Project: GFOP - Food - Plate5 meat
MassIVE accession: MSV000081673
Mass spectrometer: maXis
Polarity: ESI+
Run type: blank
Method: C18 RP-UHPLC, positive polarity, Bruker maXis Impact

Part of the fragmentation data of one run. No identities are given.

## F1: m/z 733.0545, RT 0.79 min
645.0066/1427
644.0107/10000
623.0460/1146
622.0283/7168
602.0217/947
377.0143/3018
149.0092/2188
130.9983/2035
115.0364/1193

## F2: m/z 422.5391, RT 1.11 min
415.9706/2148
393.9741/2424
167.0233/5591
149.0095/8706
131.0009/10000

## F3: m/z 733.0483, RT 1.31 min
645.0120/1108
644.0118/10000
623.0280/1216
622.0255/6411
377.0179/3196
167.0211/1652
149.0137/1801
115.0361/1039

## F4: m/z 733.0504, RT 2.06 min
644.0089/9937
623.0339/1853
622.0292/10000
602.0264/1726
386.0208/1642
377.0183/8188
167.0225/2905
149.0114/3684
131.0002/3325
115.0342/1621

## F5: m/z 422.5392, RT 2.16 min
376.5154/3606
308.4948/4856
167.0230/9321
149.0134/10000
130.9996/9712

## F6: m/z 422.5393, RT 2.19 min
376.5130/2255
307.4833/2544
297.4878/3149
167.0217/4768
149.0132/10000
131.0009/9131

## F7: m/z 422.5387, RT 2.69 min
376.5172/2920
328.4975/2659
327.4973/2554
288.4824/2211
276.4845/2791
167.0227/3606
149.0124/8789
131.0022/10000

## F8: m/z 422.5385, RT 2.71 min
376.5172/4368
337.5002/1688
327.5027/1793
318.4930/1857
307.4926/2194
297.4912/3376
167.0208/2257
149.0133/10000
131.0008/4937

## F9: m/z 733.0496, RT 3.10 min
645.0119/1244
644.0090/8901
622.0299/10000
601.9914/1064
386.0241/1041
377.0196/5957
167.0248/1758
149.0138/3276
131.0005/2822
115.0351/1279

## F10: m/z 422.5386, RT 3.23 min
289.9478/1466
167.0210/4380
149.0102/10000
131.0013/7583

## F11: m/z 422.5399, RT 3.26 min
167.0215/2947
153.0004/1301
149.0126/10000
131.0016/7490

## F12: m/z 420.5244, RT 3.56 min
169.0144/1416
167.0234/3811
149.0119/10000
130.9985/9004
112.9920/2141
98.9772/1379

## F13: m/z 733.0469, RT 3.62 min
645.0165/1659
644.0103/5386
623.0402/1324
622.0324/10000
602.0229/1934
377.0138/4202
167.0217/2421
149.0124/4993
131.0004/1720

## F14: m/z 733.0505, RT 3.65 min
644.0153/6060
623.0304/1052
622.0305/10000
602.0221/1688
377.0133/4878
167.0234/1908
149.0101/3030
131.0014/4324
115.0358/1642

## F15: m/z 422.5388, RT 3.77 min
393.9685/1621
291.9270/1345
169.0178/1362
167.0235/5312
149.0105/10000
131.0007/5791
112.9902/2810

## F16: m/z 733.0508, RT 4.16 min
644.0123/8311
623.0278/2139
622.0300/10000
377.0133/4807
167.0281/1276
151.0152/1083
149.0116/3545
131.0019/3298

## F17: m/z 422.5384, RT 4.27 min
377.0189/1185
331.9498/1335
167.0223/3394
149.0121/10000
131.0018/8242
116.9858/1117
112.9888/1158
100.9900/1063

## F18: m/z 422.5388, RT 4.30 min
393.9701/1236
167.0202/5073
150.0149/1461
149.0117/10000
131.0005/9390

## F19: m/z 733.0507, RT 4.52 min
645.0057/1064
644.0091/7212
622.0305/10000
602.0278/1246
386.0133/1722
377.0164/2017
149.0125/2354
131.0023/2380

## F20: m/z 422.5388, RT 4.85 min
415.9761/1026
413.9719/1364
351.9564/1481
167.0176/1208
149.0122/10000
131.0014/7651

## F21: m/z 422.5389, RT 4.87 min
167.0233/3474
151.0079/923
149.0117/10000
131.0000/4851

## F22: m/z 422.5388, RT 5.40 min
415.9706/1091
167.0237/4377
149.0116/10000
131.0017/8618
98.9769/1312

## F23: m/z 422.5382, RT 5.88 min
393.9693/1248
328.0010/1459
167.0225/4424
149.0113/7227
131.0012/10000
100.9900/1329
98.9768/1394

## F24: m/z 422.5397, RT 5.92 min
413.9726/1523
167.0221/3601
149.0132/6328
131.0010/10000

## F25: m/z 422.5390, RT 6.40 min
415.9680/1442
167.0243/4795
149.0122/10000
131.0010/9233
116.9872/1573
112.9889/1666
98.9746/1592

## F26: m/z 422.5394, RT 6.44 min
328.4879/1870
327.4998/1355
307.4902/1321
298.4900/1406
288.4768/1698
167.0212/3652
149.0121/10000
131.0027/5352

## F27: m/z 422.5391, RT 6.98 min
257.0368/2294
167.0248/4253
149.0119/10000
131.0034/6880
112.9910/2139
58.9627/2062

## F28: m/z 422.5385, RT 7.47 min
385.5177/2094
376.5154/3127
167.0230/6616
149.0110/10000
131.0018/8320

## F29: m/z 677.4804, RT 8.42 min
677.4815/10000
365.1356/360
184.0751/1625

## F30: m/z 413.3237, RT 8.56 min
413.3234/10000
410.4713/732

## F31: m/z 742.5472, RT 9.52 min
606.5546/721
605.5499/3020
603.5343/457
602.5198/547
601.5178/1809
265.2506/505
185.0761/663
184.0724/10000

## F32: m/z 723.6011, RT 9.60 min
723.6015/10000
583.5064/402
580.5431/413
579.5309/380
364.2647/516
362.2744/466
361.2748/2898
337.2683/556
279.2682/502
203.1798/283
184.0724/839

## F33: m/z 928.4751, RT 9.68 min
928.4774/7969
926.4788/636
910.4684/436
826.5424/472
761.5917/468
760.5822/427
649.5112/472
623.5049/1058
602.2457/1168
307.9977/472
306.9817/1686
305.9797/10000
305.9172/582
289.9855/790
286.9880/568
283.0200/1509
184.0746/2108
146.9813/704
104.1088/686

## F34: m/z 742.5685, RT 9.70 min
742.5717/468
606.5544/812
605.5512/3440
602.5231/649
601.5189/1028
185.0755/408
184.0729/10000

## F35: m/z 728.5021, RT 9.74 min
728.4975/4229
338.1036/471
337.2735/1117
337.1039/2751
184.0736/10000

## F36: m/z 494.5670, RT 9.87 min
494.5670/10000
184.0720/310

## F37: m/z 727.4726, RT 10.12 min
727.4699/10000
704.9746/472
704.4699/710
590.5234/616
589.5228/1882
586.5252/594
585.5238/783
533.3149/494
392.2927/516
390.2730/1033
340.2887/522
339.2876/1804
338.2768/1066
337.2730/7251
307.2959/511
184.0724/7803
146.9774/516
79.0566/505

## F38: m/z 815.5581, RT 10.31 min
815.5602/4373
679.5583/552
678.5523/3220
677.5510/10000
673.5161/650
629.5477/911
367.3220/492
354.2797/517
293.2868/504
184.0745/2041

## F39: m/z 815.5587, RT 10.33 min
815.5590/5474
679.5554/576
678.5554/3447
677.5515/10000
673.5160/693
630.5536/505
629.5522/918
354.2803/509
293.2843/590
184.0737/2306
164.0088/420

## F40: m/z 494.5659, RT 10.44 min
494.5672/10000
426.8009/341
381.8006/683
354.8122/376
336.8064/1076

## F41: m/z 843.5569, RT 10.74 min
843.5536/10000
823.5353/313
765.4977/441
703.5677/265
649.4080/421
591.3723/291

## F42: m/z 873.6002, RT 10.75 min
873.6009/10000
737.4810/264
679.4572/311
563.3865/264
505.3321/369
203.0521/271
190.9011/768
184.0729/457
157.1201/267
117.0904/257

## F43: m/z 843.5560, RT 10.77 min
843.5563/10000
820.5594/462
783.5176/319
766.5044/424
765.4926/383
707.4557/296
655.5598/409
649.4117/312
591.3788/503
475.2908/323
229.1414/308
200.1221/540
87.0447/379

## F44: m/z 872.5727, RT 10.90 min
872.5743/10000
870.5928/223
870.1094/357
823.5411/226
765.4819/327
707.4507/455
649.4042/400
591.3784/308
533.3383/517
475.2816/398
203.0538/253
190.9013/550
87.0450/269

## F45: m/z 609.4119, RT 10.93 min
609.4145/10000
520.5794/545
310.3145/676
282.3085/624
280.2657/630
203.0486/525

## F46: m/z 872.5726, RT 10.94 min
872.5772/10000
870.6296/222
870.1027/200
823.5432/280
766.5062/197
765.5012/380
708.4644/229
649.4023/434
591.3654/380
533.3243/275
475.2932/193
337.1104/285
203.1283/202
203.0518/237
200.1220/290
191.9007/232
190.9034/648
145.0878/190
87.0442/288

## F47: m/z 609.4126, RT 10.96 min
609.4119/10000
282.3141/914
203.0488/919
190.9041/540

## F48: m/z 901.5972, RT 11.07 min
901.6000/10000
899.1302/263
881.5805/186
821.5250/179
765.4958/306
707.4531/491
649.4188/357
591.3810/275
533.3290/352
475.2924/371
417.2453/247
319.2185/216
305.9787/186
200.1182/329
184.0719/242
157.1197/212
117.0899/237
87.0423/183

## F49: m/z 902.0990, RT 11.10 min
902.0993/10000
899.6149/411
899.1187/244
881.5767/170
824.5468/175
765.5063/172
707.4536/302
649.4143/306
591.3705/343
533.3314/392
475.2949/203
417.2467/308
258.1671/162
200.1212/148
190.9010/162
99.0804/170
87.0439/318

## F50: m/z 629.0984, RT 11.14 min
629.0931/10000
563.3784/344
505.3366/275
467.3092/362
409.2734/398
190.8987/391
90.9752/300

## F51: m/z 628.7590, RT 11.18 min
628.7587/10000
621.4216/329
563.3699/347
505.3337/288
467.3111/398
447.2884/237
409.2625/344
351.2244/237
190.9028/460

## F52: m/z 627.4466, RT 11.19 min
625.0403/3447
624.3857/2952
624.0349/10000
621.4318/1676
505.3332/3142
496.3376/1486
409.2598/2686
190.9009/2209
186.1250/2761
117.0919/1619

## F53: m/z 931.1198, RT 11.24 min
931.1176/10000
928.6499/371
928.1425/544
908.1171/347
823.5283/272
766.5688/306
765.4981/340
707.4747/337
649.4219/340
621.4200/333
533.3267/313
475.2924/343
417.2504/258
215.1599/299
200.1246/262
177.1175/272
87.0447/333

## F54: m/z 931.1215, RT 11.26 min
931.1221/10000
928.6453/348
928.1432/206
881.5943/350
823.5283/176
766.5790/246
765.4934/334
708.5031/180
707.4562/348
649.4064/274
592.3715/221
591.3709/546
533.3359/452
475.2878/276
417.2523/278
359.2065/200
200.1148/225
190.9000/204
175.1323/310
157.1247/202
117.0920/325
87.0440/499

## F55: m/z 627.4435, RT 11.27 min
625.3932/1917
624.4030/1561
624.0330/10000
496.3286/1561
457.9889/1600
417.2469/2134
190.9032/2036

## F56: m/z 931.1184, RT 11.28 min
931.1208/10000
929.1328/347
928.6307/295
928.1340/242
881.6049/213
824.5309/224
823.5515/170
766.5665/270
765.5033/470
707.5002/173
707.4522/433
649.4119/352
591.3810/425
533.3244/410
475.2899/479
417.2498/291
337.1060/224
305.9852/211
200.1206/220
157.1207/252
99.0821/244
87.0450/291

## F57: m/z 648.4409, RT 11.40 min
648.4415/10000
645.5417/377
563.3752/271
380.7506/246
338.1113/243
337.1034/1161

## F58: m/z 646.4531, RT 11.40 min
632.0897/7798
621.4269/8735
563.3702/5200
554.3664/10000
475.2913/5601
409.2637/5200
380.2462/7798
337.1039/7466

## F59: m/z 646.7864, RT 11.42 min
632.4268/3020
621.4304/7246
563.3669/3284
505.3367/5396
467.8115/4756
452.7813/4189
447.2986/5771
409.2686/3093
380.2418/3850
371.2457/3850
337.1046/10000
313.2014/3320

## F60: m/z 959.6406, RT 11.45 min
959.6401/10000
957.6611/322
957.1605/515
881.5864/276
823.5482/322
765.4987/608
707.4505/485
650.4082/259
649.3936/312
591.3665/392
533.3271/445
475.2934/432
244.1667/276
229.1379/299
200.1218/562
186.1262/253
157.1219/442
99.0796/385
87.0420/296

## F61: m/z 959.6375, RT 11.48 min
959.6387/10000
957.6641/509
957.1600/753
881.5748/432
765.4943/613
737.4970/380
707.4656/512
649.4105/523
592.3734/286
591.3737/327
533.3258/341
475.2952/373
447.3026/380
233.1760/320
229.1486/317
99.0807/512
88.0486/356
87.0455/495

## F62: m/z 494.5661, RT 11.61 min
494.5672/10000
491.3045/520
381.8034/814
318.7947/807
158.9637/1115

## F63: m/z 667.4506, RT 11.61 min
667.4464/10000
651.7761/481
423.2680/487
311.2944/506
